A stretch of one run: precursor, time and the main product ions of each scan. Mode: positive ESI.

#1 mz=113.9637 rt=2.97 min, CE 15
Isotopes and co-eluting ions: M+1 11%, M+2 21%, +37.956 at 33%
msms = {82.9751: 625, 83.9451: 1000, 87.9642: 750, 90.8690: 354, 96.0649: 583, 104.0620: 354, 105.0708: 349, 107.0116: 479, 110.1478: 375}

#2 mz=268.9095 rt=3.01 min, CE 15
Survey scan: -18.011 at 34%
msms = {84.9586: 399, 95.9644: 328, 98.9743: 729, 105.0036: 343, 113.9757: 1000, 132.9034: 271, 137.0119: 443, 139.8611: 271, 140.8735: 286, 146.9929: 386, 149.9015: 357, 150.9194: 238, 158.8886: 257, 166.9326: 643, 171.8569: 229, 184.0097: 243, 185.8814: 343, 186.9229: 286, 188.8567: 229, 189.9795: 800, 194.9068: 314, 199.9289: 329, 200.8549: 229, 210.8777: 529, 211.8747: 229, 211.8813: 557, 228.8955: 243, 229.8951: 328}

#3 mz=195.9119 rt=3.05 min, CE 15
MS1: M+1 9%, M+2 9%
msms = {54.9888: 319, 64.0514: 855, 73.0441: 232, 75.1082: 536, 78.9935: 984, 83.9353: 203, 88.9882: 217, 97.9455: 246, 116.9281: 290, 117.9320: 232, 117.9617: 290, 120.9531: 464, 138.8961: 362, 138.9631: 1000, 139.0790: 402, 146.8941: 377, 148.0442: 406, 149.8357: 768, 156.9633: 347, 161.8151: 565, 163.8000: 435, 166.1379: 319, 171.2053: 493, 172.9919: 232, 177.1686: 406, 181.0945: 464, 190.1772: 275}

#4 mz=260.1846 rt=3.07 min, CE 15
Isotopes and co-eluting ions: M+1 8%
msms = {132.9060: 559, 133.9112: 1000, 136.0720: 441, 136.9281: 271, 144.1009: 661, 149.9281: 288, 150.9112: 305, 151.9251: 960, 160.9332: 339, 162.9313: 339, 171.0810: 322, 174.8599: 373, 176.9132: 441, 178.0341: 322, 195.8710: 525, 202.8987: 356, 218.1590: 475, 218.8762: 373, 219.2709: 524, 227.8852: 254, 232.1414: 373, 252.8557: 305, 260.1844: 271}

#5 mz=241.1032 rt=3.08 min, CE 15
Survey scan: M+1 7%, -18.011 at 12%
msms = {133.9090: 1000, 133.9132: 367, 136.0162: 541, 141.9202: 703, 151.9279: 703, 156.8935: 379, 167.0883: 622, 181.0177: 622, 183.0777: 703, 198.1287: 514, 200.9028: 433, 206.8687: 508, 222.9022: 622}

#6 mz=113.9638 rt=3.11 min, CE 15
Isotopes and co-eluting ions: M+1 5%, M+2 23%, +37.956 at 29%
msms = {53.9725: 1000, 55.9900: 507, 58.9720: 724, 110.1420: 905}

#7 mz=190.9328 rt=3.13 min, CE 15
msms = {77.0400: 1000, 107.0491: 706, 107.9711: 735, 108.9266: 618, 116.9618: 559, 122.9751: 441, 132.0286: 647, 134.9003: 500, 135.0420: 273, 135.0460: 603}

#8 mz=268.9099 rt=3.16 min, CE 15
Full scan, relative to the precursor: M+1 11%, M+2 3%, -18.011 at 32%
msms = {100.9693: 290, 115.9626: 342, 118.0620: 290, 132.9039: 276, 139.8636: 237, 149.9062: 458, 156.0693: 355, 157.8916: 211, 158.8906: 460, 169.8742: 1000, 169.8981: 224, 169.9238: 316, 175.9175: 250, 185.9285: 355, 189.8654: 250, 192.8709: 303, 196.8860: 276, 210.8822: 303, 211.0333: 474, 212.8713: 316, 216.9346: 553, 223.1207: 250, 226.0663: 658, 226.8762: 355, 228.9198: 237, 239.0188: 237, 250.8442: 355, 253.1373: 263}

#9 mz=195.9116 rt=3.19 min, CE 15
msms = {56.0714: 271, 62.8985: 214, 72.9859: 386, 73.0640: 329, 74.0972: 255, 81.9361: 323, 92.9448: 243, 94.1297: 486, 101.0853: 229, 102.0936: 386, 111.9974: 543, 116.1304: 286, 118.9126: 571, 120.8736: 214, 120.9529: 914, 121.0297: 371, 124.9961: 543, 134.8972: 271, 134.9340: 300, 143.8909: 557, 157.0729: 314, 165.8337: 1000, 166.9331: 371, 178.9276: 300, 182.0258: 386, 183.2332: 314, 191.1145: 257}

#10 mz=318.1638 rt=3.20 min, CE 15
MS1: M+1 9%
msms = {71.0504: 405, 132.0813: 443, 136.1002: 240, 143.0034: 494, 157.8763: 240, 174.1303: 1000, 189.8642: 177, 190.9695: 266, 202.8089: 405, 209.8705: 203, 211.9890: 291, 213.8863: 240, 216.2648: 456, 217.8791: 532, 229.2242: 380, 234.0427: 329, 241.8542: 240, 249.8620: 253, 257.9130: 291, 258.0652: 468, 258.9000: 190, 263.7226: 203, 274.8616: 253, 274.9721: 203, 287.3410: 354, 298.3476: 279, 316.2529: 583}

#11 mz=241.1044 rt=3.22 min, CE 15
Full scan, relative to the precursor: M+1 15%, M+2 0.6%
msms = {55.9344: 424, 66.9275: 409, 70.9418: 500, 83.9273: 318, 113.9629: 386, 128.1257: 818, 132.9090: 591, 132.9343: 727, 133.0770: 523, 133.9099: 364, 143.8580: 318, 144.8651: 542, 148.1224: 386, 155.0845: 432, 157.0871: 432, 157.1003: 727, 163.9024: 659, 173.8626: 659, 182.0222: 477, 192.8790: 932, 196.0775: 659, 198.8499: 568, 215.1217: 386, 228.0432: 1000, 236.8711: 727}

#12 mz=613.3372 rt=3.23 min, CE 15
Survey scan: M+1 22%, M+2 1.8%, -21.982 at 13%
msms = {197.0915: 423, 273.7220: 211, 308.8653: 211, 333.3227: 394, 337.7639: 268, 344.7519: 549, 361.8709: 253, 363.3401: 380, 375.7295: 380, 403.0121: 394, 424.9424: 718, 449.0930: 225, 459.7529: 437, 460.3008: 394, 478.7933: 324, 499.6071: 211, 510.7288: 493, 517.7089: 211, 548.6682: 366, 590.8860: 366, 613.3322: 1000}

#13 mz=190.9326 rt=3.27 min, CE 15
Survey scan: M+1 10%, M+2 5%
msms = {94.9375: 396, 105.0674: 241, 108.9282: 259, 113.1510: 308, 123.0110: 1000, 132.9034: 793, 135.0443: 430, 135.0490: 139, 150.9155: 500, 156.0406: 241, 165.0704: 241, 177.1310: 552, 178.0755: 466}

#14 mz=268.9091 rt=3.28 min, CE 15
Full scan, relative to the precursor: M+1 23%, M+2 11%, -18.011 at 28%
msms = {107.0872: 676, 112.9000: 882, 149.9060: 588, 150.9071: 521, 150.9139: 627, 153.0345: 581, 153.8669: 471, 157.0105: 588, 174.0352: 559, 184.9435: 1000, 187.1196: 588, 194.9923: 676, 198.0314: 765, 198.9270: 441, 201.2145: 588, 205.2122: 704, 210.8801: 527, 215.1640: 528}

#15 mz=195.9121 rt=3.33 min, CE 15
msms = {73.0548: 319, 113.0254: 857, 116.9296: 633, 119.8737: 571, 122.1261: 388, 125.0886: 1000, 126.0408: 449, 128.8392: 775, 131.1250: 837, 133.9220: 673, 135.8692: 469, 135.9701: 651, 136.8962: 326, 149.9196: 673, 149.9757: 347, 154.1233: 363, 156.9004: 531, 156.9716: 463, 165.1575: 612, 175.0826: 347, 175.1155: 590, 177.2245: 324, 181.9057: 449, 183.9098: 326, 188.1558: 837, 189.1467: 469, 189.7874: 653, 190.9030: 449}

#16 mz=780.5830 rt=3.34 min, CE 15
msms = {148.0761: 158, 148.1575: 158, 162.9033: 148, 215.0851: 158, 242.2072: 158, 268.1871: 186, 275.7173: 169, 320.9724: 229, 362.2694: 290, 376.7554: 164, 395.4344: 158, 404.0022: 148, 418.1866: 164, 464.2009: 158, 536.8858: 164, 538.1192: 175, 582.8643: 175, 592.2628: 164, 610.3174: 158, 611.5112: 175, 620.3403: 213, 644.2797: 251, 689.6237: 246, 699.1243: 1000, 750.6758: 246, 776.9700: 169, 780.5818: 489, 780.5929: 246}

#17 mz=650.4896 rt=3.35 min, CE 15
msms = {84.0806: 1000, 110.0732: 427, 129.1042: 457, 137.1732: 414, 227.1160: 329, 253.1390: 286, 262.3143: 300, 269.1091: 343, 275.7887: 300, 275.9569: 286, 301.1260: 800, 334.1169: 271, 341.1115: 829, 344.0606: 271, 397.2175: 814, 397.3057: 329, 416.7220: 414, 443.7733: 257, 459.2559: 757, 462.2348: 343, 497.6500: 271, 499.7437: 286, 505.9059: 271, 521.0079: 257, 525.7791: 628, 560.7044: 271, 616.6735: 300, 632.5740: 529}

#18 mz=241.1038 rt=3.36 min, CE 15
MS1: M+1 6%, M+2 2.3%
msms = {93.0560: 232, 95.9267: 427, 123.8755: 305, 133.9040: 232, 134.0710: 232, 134.9395: 232, 140.0586: 183, 140.8907: 183, 149.9063: 268, 151.9202: 659, 155.8591: 377, 156.8648: 244, 158.8859: 342, 162.9363: 317, 167.9173: 402, 196.2394: 1000, 204.8367: 219, 236.1107: 659}

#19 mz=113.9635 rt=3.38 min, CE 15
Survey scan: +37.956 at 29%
msms = {59.0301: 419, 68.9304: 1000, 69.0446: 371, 71.8754: 802, 96.8613: 226}

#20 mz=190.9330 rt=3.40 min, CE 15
msms = {74.9538: 358, 98.1207: 302, 132.9040: 377, 135.0416: 1000}

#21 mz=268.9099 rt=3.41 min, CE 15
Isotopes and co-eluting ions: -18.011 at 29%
msms = {85.0825: 508, 133.9037: 254, 148.9252: 397, 149.9090: 349, 151.9203: 302, 155.8621: 603, 157.0984: 444, 166.9332: 619, 167.8733: 524, 167.9214: 365, 168.9156: 413, 172.8615: 238, 172.9100: 460, 177.0558: 254, 177.9572: 270, 192.8650: 413, 198.9279: 1000, 204.8337: 365, 205.8662: 476, 210.8790: 460, 212.8876: 587, 213.1459: 349, 228.8901: 508, 237.1151: 556}

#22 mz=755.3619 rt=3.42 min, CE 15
msms = {86.0966: 243, 134.0428: 458, 195.0986: 319, 221.0804: 361, 284.1215: 306, 338.0532: 236, 434.0507: 194, 465.1147: 208, 473.6615: 389, 479.7024: 500, 486.9000: 403, 498.3491: 236, 502.4824: 431, 509.1839: 264, 527.7079: 264, 552.0699: 194, 554.7831: 1000, 571.8622: 208, 571.9573: 514, 576.6340: 319, 583.0494: 278, 605.1885: 264, 608.2568: 361, 678.2278: 958, 686.3582: 500, 745.4722: 472}

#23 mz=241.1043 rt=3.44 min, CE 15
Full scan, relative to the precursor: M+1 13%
msms = {69.0738: 447, 106.9926: 212, 111.9730: 210, 117.1020: 271, 119.9262: 447, 133.1183: 230, 133.9122: 1000, 141.0576: 341, 151.9170: 364, 151.9252: 491, 153.9171: 447, 159.7985: 235, 161.1000: 271, 167.1648: 294, 174.9073: 224, 181.1328: 306, 183.1129: 306, 188.9784: 224, 189.9983: 222, 190.1549: 341, 193.9713: 329, 199.7859: 224, 217.0574: 600, 220.1779: 224, 227.8138: 212, 229.1501: 353, 233.0706: 894, 234.8771: 224}

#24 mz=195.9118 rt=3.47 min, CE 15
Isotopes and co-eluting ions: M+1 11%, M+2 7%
msms = {69.0448: 348, 75.9023: 696, 113.9597: 1000, 115.9386: 497, 120.9544: 696, 133.9111: 398, 136.0474: 870, 151.9177: 398}

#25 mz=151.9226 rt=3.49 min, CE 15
msms = {72.9348: 1000, 87.9805: 467, 138.0509: 567}

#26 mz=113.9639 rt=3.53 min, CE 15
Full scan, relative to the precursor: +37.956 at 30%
msms = {53.0723: 665, 63.2434: 588, 70.3182: 727, 73.4696: 1000}

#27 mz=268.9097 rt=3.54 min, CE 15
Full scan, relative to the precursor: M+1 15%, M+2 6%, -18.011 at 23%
msms = {55.9344: 389, 128.8981: 274, 132.9039: 333, 139.8653: 278, 148.9241: 352, 155.8591: 704, 166.9338: 407, 167.0871: 296, 167.9172: 389, 169.8742: 370, 172.0173: 463, 182.9376: 426, 184.8635: 426, 185.8845: 519, 193.9102: 296, 203.8932: 537, 209.8713: 315, 210.8835: 352, 212.8736: 278, 212.9278: 315, 213.1017: 278, 227.9034: 500, 246.7889: 1000, 253.1276: 370}

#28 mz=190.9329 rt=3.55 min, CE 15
msms = {102.0593: 1000, 107.0503: 536, 132.9024: 636, 135.0415: 934}

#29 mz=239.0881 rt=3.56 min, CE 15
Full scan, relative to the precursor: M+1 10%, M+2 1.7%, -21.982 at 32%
msms = {108.9508: 180, 130.0871: 265, 132.9040: 471, 133.9096: 696, 134.9014: 213, 136.8701: 460, 138.9583: 213, 139.8869: 337, 149.9048: 224, 150.9187: 292, 151.9108: 236, 151.9250: 168, 152.9235: 168, 156.8900: 1000, 156.8947: 209, 162.0537: 348, 169.9243: 213, 172.8625: 202, 173.8640: 180, 175.1541: 191, 198.0797: 393, 206.8341: 224, 222.9170: 222}

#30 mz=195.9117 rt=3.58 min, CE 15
msms = {52.9753: 336, 53.9191: 392, 68.9540: 238, 73.9205: 392, 89.9421: 622, 97.1087: 324, 98.9079: 311, 100.0216: 1000, 100.9254: 266, 107.9489: 365, 109.9459: 297, 111.9596: 284, 114.9771: 446, 120.9311: 257, 120.9520: 270, 135.1169: 284, 144.1268: 404, 147.0434: 238, 154.8564: 365, 156.9659: 257, 160.9315: 257, 163.8202: 406, 167.1500: 284, 172.9123: 622, 182.0325: 284, 186.1587: 514, 187.8878: 243, 194.1082: 432}

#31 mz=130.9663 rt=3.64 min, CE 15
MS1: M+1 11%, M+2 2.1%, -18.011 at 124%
msms = {77.0398: 1000, 100.9595: 389}

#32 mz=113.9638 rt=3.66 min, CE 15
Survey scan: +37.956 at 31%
msms = {54.9794: 291, 57.9582: 1000, 66.0986: 320, 67.9710: 345, 71.9866: 504, 74.9824: 782, 75.9320: 382, 85.0897: 655, 91.0719: 545, 92.8905: 527, 94.9250: 782, 97.0723: 433, 100.9013: 400, 106.1196: 415, 109.0008: 273, 111.8444: 509}

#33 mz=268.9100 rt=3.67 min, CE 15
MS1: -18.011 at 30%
msms = {105.0416: 268, 108.0356: 229, 128.9454: 343, 138.9605: 371, 148.9210: 286, 149.9062: 214, 151.8983: 357, 155.8601: 243, 172.8667: 300, 173.8723: 243, 174.8946: 243, 192.8710: 614, 194.9110: 214, 196.8492: 357, 197.9231: 229, 207.1478: 314, 210.8838: 1000, 212.1663: 300, 226.1559: 428, 249.2578: 428, 250.9027: 229, 257.8955: 343}

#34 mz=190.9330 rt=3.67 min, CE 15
msms = {106.9781: 361, 107.0493: 1000, 109.0632: 241, 125.9919: 241, 133.9084: 333, 150.9156: 269, 165.0718: 296, 189.0737: 231}

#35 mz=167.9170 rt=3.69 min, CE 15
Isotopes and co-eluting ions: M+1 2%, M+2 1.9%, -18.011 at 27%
msms = {72.9362: 473, 84.9366: 800, 89.9412: 1000, 92.8933: 345, 111.9683: 473, 112.9558: 362, 154.0781: 345}

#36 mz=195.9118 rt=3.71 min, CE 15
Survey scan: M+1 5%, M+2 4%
msms = {72.9372: 357, 80.9787: 485, 90.8801: 409, 104.1105: 288, 113.9634: 1000, 119.1034: 561, 123.1553: 227, 126.0826: 394, 126.8479: 227, 149.9056: 424, 153.0898: 667, 154.8783: 758, 165.9744: 439, 168.9198: 242, 170.1620: 314, 171.0041: 591, 178.0600: 288, 181.1732: 288, 184.0269: 288, 187.1766: 879, 187.8803: 439, 190.2453: 530}

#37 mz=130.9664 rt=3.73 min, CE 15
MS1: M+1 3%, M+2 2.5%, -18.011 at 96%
msms = {113.9638: 1000}

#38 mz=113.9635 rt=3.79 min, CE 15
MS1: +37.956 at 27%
msms = {54.9560: 436, 68.0694: 274, 71.9578: 258, 77.9641: 242, 84.9384: 302, 89.8854: 1000, 93.0332: 242, 96.0585: 319, 101.9975: 580, 110.8730: 339}

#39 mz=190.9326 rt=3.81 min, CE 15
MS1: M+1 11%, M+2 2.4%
msms = {70.9408: 315, 93.1150: 519, 107.0494: 1000, 117.9044: 704, 122.9632: 296, 132.9009: 963, 132.9236: 463, 135.0440: 572, 149.9035: 519, 150.9161: 278, 161.0308: 333, 167.8591: 333, 168.9240: 482, 180.8095: 352}

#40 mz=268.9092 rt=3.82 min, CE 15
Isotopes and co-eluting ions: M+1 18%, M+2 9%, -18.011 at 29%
msms = {114.1454: 268, 128.9875: 390, 133.9122: 393, 143.0714: 482, 153.8632: 982, 155.8585: 732, 156.8911: 638, 156.9742: 554, 166.9309: 607, 184.8548: 268, 187.1228: 411, 188.0405: 357, 192.8706: 428, 193.9061: 268, 209.8749: 268, 209.9585: 268, 210.8834: 714, 215.8344: 286, 228.8900: 1000, 235.0820: 303, 248.8778: 411}

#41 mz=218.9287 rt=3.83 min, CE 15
msms = {96.9624: 424, 115.0583: 542, 118.9198: 1000, 120.9547: 424, 122.9510: 356, 131.9130: 813, 132.9017: 322, 133.9152: 254, 136.0236: 355, 136.9306: 610, 147.9269: 864, 149.0595: 339, 151.9223: 626, 171.8567: 356, 196.0197: 271, 197.0463: 356}

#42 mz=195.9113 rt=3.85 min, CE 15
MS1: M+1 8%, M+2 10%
msms = {59.0612: 448, 66.8969: 295, 79.9076: 302, 90.9459: 358, 102.8756: 396, 106.9361: 490, 108.0532: 698, 108.9445: 340, 112.0469: 1000, 114.0033: 340, 115.8646: 283, 117.9569: 604, 118.9207: 604, 119.9286: 585, 120.1370: 472, 138.9653: 642, 154.9354: 604, 157.1059: 642, 165.0068: 434, 174.0372: 377, 175.1808: 472, 179.7910: 396, 187.2098: 317}

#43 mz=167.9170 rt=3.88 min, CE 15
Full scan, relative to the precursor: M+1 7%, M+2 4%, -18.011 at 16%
msms = {67.0543: 974, 71.9309: 597, 72.9365: 395, 94.0924: 395, 110.9586: 1000, 112.9575: 895, 150.9058: 842, 154.0671: 395}

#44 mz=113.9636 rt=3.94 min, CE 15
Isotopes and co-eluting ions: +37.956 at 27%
msms = {76.1269: 1000}

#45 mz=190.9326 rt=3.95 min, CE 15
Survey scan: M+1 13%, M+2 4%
msms = {116.9319: 485, 132.9023: 515, 133.0097: 455, 135.0390: 788, 149.9756: 575, 150.9142: 683, 150.9191: 317, 151.0224: 1000}

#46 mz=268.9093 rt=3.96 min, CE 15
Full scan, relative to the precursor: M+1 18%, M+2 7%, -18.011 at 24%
msms = {107.0718: 531, 111.9698: 694, 128.0565: 1000, 138.9663: 490, 140.8938: 388, 155.8612: 490, 156.8846: 939, 164.0575: 449, 168.8707: 408, 191.8598: 653, 208.8883: 326, 212.1275: 367, 229.8962: 347, 246.9013: 469}

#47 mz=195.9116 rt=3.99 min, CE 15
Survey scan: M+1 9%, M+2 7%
msms = {56.0507: 238, 57.0662: 206, 64.9357: 288, 70.0462: 225, 72.9371: 200, 74.0341: 350, 86.0215: 346, 94.9205: 188, 103.0110: 275, 112.9413: 1000, 113.9638: 337, 117.9356: 213, 120.9550: 350, 130.0321: 688, 133.9061: 363, 138.9626: 387, 139.9933: 238, 145.1806: 288, 145.8847: 262, 150.1765: 284, 150.8052: 225, 163.0393: 225, 168.1522: 325, 168.7883: 200, 175.1490: 213, 177.1630: 262, 181.2208: 262, 182.8162: 375}

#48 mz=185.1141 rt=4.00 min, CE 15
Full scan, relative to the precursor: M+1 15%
msms = {57.9363: 667, 98.0969: 333, 100.9561: 296, 101.9496: 683, 102.9531: 650, 146.0092: 1000, 171.0898: 449, 185.1165: 279}

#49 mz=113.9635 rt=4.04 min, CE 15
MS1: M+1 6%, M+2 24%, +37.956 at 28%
msms = {94.0012: 788, 99.9361: 879, 103.9148: 1000, 107.0921: 545}

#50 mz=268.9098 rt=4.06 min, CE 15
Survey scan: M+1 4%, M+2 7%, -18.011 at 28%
msms = {59.9909: 227, 115.1018: 258, 128.9097: 258, 132.9041: 712, 144.0820: 242, 150.9122: 258, 176.9012: 288, 181.9174: 212, 185.0954: 348, 185.8845: 333, 192.0668: 288, 194.0085: 1000, 196.8797: 227, 199.0950: 227, 201.8622: 439, 210.8801: 697, 230.8922: 621, 244.0388: 667}

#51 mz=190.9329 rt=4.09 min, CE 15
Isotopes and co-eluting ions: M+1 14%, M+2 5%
msms = {83.9413: 350, 105.0681: 900, 107.0469: 695, 107.0536: 755, 108.0536: 375, 114.9574: 450, 130.9647: 350, 132.9052: 872, 133.9012: 625, 134.9027: 525, 175.0603: 1000}

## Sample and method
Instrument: Waters SYNAPT G2-S
